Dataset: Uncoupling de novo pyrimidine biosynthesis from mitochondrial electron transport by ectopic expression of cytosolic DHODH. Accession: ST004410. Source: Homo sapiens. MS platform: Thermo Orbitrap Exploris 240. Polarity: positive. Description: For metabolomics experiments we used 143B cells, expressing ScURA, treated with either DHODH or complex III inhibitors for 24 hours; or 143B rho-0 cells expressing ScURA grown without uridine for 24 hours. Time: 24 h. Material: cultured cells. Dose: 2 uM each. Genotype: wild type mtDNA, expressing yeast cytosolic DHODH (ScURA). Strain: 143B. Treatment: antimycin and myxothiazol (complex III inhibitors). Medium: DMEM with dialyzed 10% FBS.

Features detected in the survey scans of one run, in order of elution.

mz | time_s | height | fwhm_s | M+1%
175.087 | 315 | 7.6e4 | 21 | -
173.092 | 317 | 8.0e5 | 19 | 9
220.118 | 317 | 1.7e5 | 3 | -
261.144 | 318 | 1.2e5 | 46 | -
244.093 | 320 | 6.0e4 | 11 | -
240.144 | 321 | 1.4e5 | 52 | -
384.180 | 321 | 6.8e4 | 32 | -
173.092 | 323 | 7.8e5 | 17 | -
367.144 | 324 | 7.1e4 | 16 | -
194.048 | 327 | 9.5e5 | 20 | -
177.087 | 327 | 6.7e4 | 44 | -
86.060 | 329 | 2.6e5 | 240 | -
244.079 | 329 | 2.8e5 | 40 | 17
315.159 | 329 | 1.0e5 | 59 | -
238.012 | 329 | 1.0e5 | 69 | -
449.100 | 330 | 6.3e4 | 30 | -
172.116 | 331 | 2.5e5 | 99 | -
204.087 | 331 | 1.3e5 | 47 | -
186.076 | 331 | 6.6e4 | 45 | -
203.139 | 332 | 2.7e5 | 16 | 10
244.129 | 332 | 1.8e5 | 60 | -
105.074 | 332 | 1.8e5 | 70 | -
212.090 | 332 | 1.7e5 | 9 | -
240.144 | 332 | 1.5e5 | 8 | -
378.285 | 332 | 1.1e5 | 74 | -
378.133 | 333 | 9.2e4 | 14 | -
118.079 | 334 | 1.2e5 | 7 | -
373.138 | 334 | 1.0e5 | 21 | -
273.048 | 335 | 1.5e5 | 13 | -
575.130 | 335 | 1.1e5 | 20 | -
291.085 | 335 | 7.5e4 | 13 | -
400.115 | 335 | 7.1e4 | 8 | -
301.111 | 335 | 6.3e4 | 17 | -
226.927 | 335 | 6.2e4 | 8 | -
256.059 | 335 | 6.1e4 | 29 | -
118.104 | 335 | 6.0e4 | 9 | -
257.074 | 336 | 5.5e5 | 13 | 9
130.086 | 336 | 3.8e5 | 15 | -
162.050 | 336 | 1.8e5 | 21 | -
411.285 | 336 | 1.1e5 | 19 | 37
